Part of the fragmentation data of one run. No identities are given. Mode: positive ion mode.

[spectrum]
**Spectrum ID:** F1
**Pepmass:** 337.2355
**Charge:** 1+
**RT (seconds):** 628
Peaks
337.2357 / 100%
218.8678 / 58%
167.0229 / 25%
111.0499 / 23%
98.0739 / 28%
51.9908 / 25%

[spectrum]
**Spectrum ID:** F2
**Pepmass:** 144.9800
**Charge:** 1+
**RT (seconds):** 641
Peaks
121.9663 / 100%
103.9557 / 12%
62.9295 / 17%

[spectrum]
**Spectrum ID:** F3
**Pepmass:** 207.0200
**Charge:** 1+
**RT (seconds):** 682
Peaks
184.0023 / 18%
165.9912 / 9%
133.9748 / 26%
115.9643 / 100%

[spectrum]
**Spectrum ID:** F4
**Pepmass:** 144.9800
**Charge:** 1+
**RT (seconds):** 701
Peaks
121.9663 / 100%
103.9558 / 11%
62.9295 / 18%

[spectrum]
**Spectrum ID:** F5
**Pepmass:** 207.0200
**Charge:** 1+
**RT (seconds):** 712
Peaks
184.0015 / 17%
133.9748 / 29%
115.9643 / 100%

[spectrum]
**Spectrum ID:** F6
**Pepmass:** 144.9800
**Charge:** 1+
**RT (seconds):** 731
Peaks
121.9663 / 100%
103.9556 / 12%
62.9296 / 16%

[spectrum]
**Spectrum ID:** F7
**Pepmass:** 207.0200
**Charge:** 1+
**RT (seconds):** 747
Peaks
184.0019 / 12%
133.9747 / 31%
115.9642 / 100%

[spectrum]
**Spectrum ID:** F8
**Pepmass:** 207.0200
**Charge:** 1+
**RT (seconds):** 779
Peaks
184.0019 / 16%
165.9910 / 6%
133.9747 / 25%
115.9642 / 100%

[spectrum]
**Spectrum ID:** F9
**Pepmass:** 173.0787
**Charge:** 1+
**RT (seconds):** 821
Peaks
173.0787 / 100%
150.9756 / 14%
132.0812 / 5%
118.9678 / 8%
73.0673 / 4%

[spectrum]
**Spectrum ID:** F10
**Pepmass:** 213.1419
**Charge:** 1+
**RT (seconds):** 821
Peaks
213.1425 / 100%
195.1303 / 10%
145.0432 / 32%
131.0273 / 6%
129.0480 / 21%

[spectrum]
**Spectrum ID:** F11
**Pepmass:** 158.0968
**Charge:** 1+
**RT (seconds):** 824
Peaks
158.0967 / 100%
139.0688 / 3%
135.9819 / 15%
121.9665 / 10%
117.9594 / 15%
102.0913 / 9%
90.9768 / 50%
88.1126 / 2%
76.9333 / 3%
62.9294 / 2%

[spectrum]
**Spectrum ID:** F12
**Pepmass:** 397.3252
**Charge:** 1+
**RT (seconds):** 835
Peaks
397.3249 / 46%
380.3162 / 18%
379.3145 / 100%

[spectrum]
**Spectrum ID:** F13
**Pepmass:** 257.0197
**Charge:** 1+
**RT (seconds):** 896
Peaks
252.8484 / 19%
251.8856 / 9%
251.8500 / 7%
213.8327 / 6%
189.0328 / 28%
121.1121 / 6%
115.9795 / 6%
111.0894 / 100%
92.8756 / 5%

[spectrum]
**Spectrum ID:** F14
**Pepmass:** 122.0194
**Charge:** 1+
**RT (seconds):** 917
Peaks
122.0194 / 100%
116.9663 / 5%
113.9639 / 4%
108.9587 / 2%
104.0086 / 4%
99.9480 / 2%
99.0033 / 5%
97.0078 / 19%
90.9478 / 11%
80.9453 / 3%
80.9308 / 2%
78.9973 / 5%
72.9375 / 27%
62.9295 / 9%
60.9869 / 3%
55.9349 / 3%

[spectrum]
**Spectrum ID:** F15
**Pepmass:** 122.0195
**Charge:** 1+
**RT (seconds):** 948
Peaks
122.0194 / 100%
116.9664 / 6%
113.9638 / 4%
108.9586 / 2%
104.0086 / 3%
99.9481 / 3%
99.0035 / 3%
97.0078 / 21%
90.9479 / 13%
84.9599 / 2%
80.9454 / 3%
78.9974 / 4%
72.9375 / 27%
62.9296 / 5%
60.9871 / 3%

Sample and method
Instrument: Q Exactive
Sample: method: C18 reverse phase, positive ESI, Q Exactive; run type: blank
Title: ABX 3D Mouse Plates 17-21
